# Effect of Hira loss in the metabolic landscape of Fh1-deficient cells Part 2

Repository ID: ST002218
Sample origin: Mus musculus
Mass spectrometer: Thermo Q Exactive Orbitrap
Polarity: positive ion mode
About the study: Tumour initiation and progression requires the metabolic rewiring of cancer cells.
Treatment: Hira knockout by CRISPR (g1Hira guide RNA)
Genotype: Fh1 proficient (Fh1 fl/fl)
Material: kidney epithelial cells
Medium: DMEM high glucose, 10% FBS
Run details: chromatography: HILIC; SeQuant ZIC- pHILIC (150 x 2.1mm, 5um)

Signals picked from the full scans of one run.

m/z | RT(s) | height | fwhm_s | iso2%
264.143 | 160 | 1.7e5 | 7 | -
102.055 | 160 | 1.7e5 | 7 | -
200.128 | 160 | 1.7e5 | 9 | -
299.160 | 160 | 1.5e5 | 5 | -
125.071 | 160 | 1.5e5 | 7 | -
283.165 | 160 | 1.4e5 | 28 | -
244.118 | 160 | 1.1e5 | 21 | -
153.091 | 160 | 1.1e5 | 25 | -
215.139 | 161 | 1.2e6 | 7 | -
196.064 | 161 | 1.1e6 | 4 | -
261.121 | 161 | 7.8e5 | 7 | -
100.022 | 161 | 7.7e5 | 4 | -
184.091 | 161 | 7.3e5 | 4 | -
86.060 | 161 | 5.8e5 | 47 | -
101.071 | 161 | 5.1e5 | 6 | -
380.256 | 161 | 4.9e5 | 4 | -
260.160 | 161 | 4.8e5 | 9 | -
167.086 | 161 | 4.8e5 | 4 | -
109.059 | 161 | 4.4e5 | 5 | -
170.117 | 161 | 4.2e5 | 5 | -
242.118 | 161 | 3.9e5 | 5 | -
140.082 | 161 | 3.6e5 | 8 | -
163.096 | 161 | 3.4e5 | 4 | -
116.071 | 161 | 3.3e5 | 7 | -
245.150 | 161 | 3.1e5 | 5 | -
232.118 | 161 | 2.9e5 | 5 | -
250.093 | 161 | 2.8e5 | 4 | -
157.097 | 161 | 2.7e5 | 34 | -
97.040 | 161 | 2.6e5 | 30 | -
318.155 | 161 | 2.5e5 | 6 | -
124.100 | 161 | 2.2e5 | 8 | -
198.112 | 161 | 2.1e5 | 7 | -
112.087 | 161 | 2.1e5 | 33 | -
180.102 | 161 | 2.0e5 | 7 | -
186.222 | 161 | 1.9e5 | 7 | -
491.174 | 161 | 1.8e5 | 4 | -
142.123 | 161 | 1.7e5 | 6 | -
156.102 | 161 | 1.4e5 | 9 | -
240.108 | 161 | 1.3e5 | 5 | -
112.076 | 161 | 1.2e5 | 10 | -
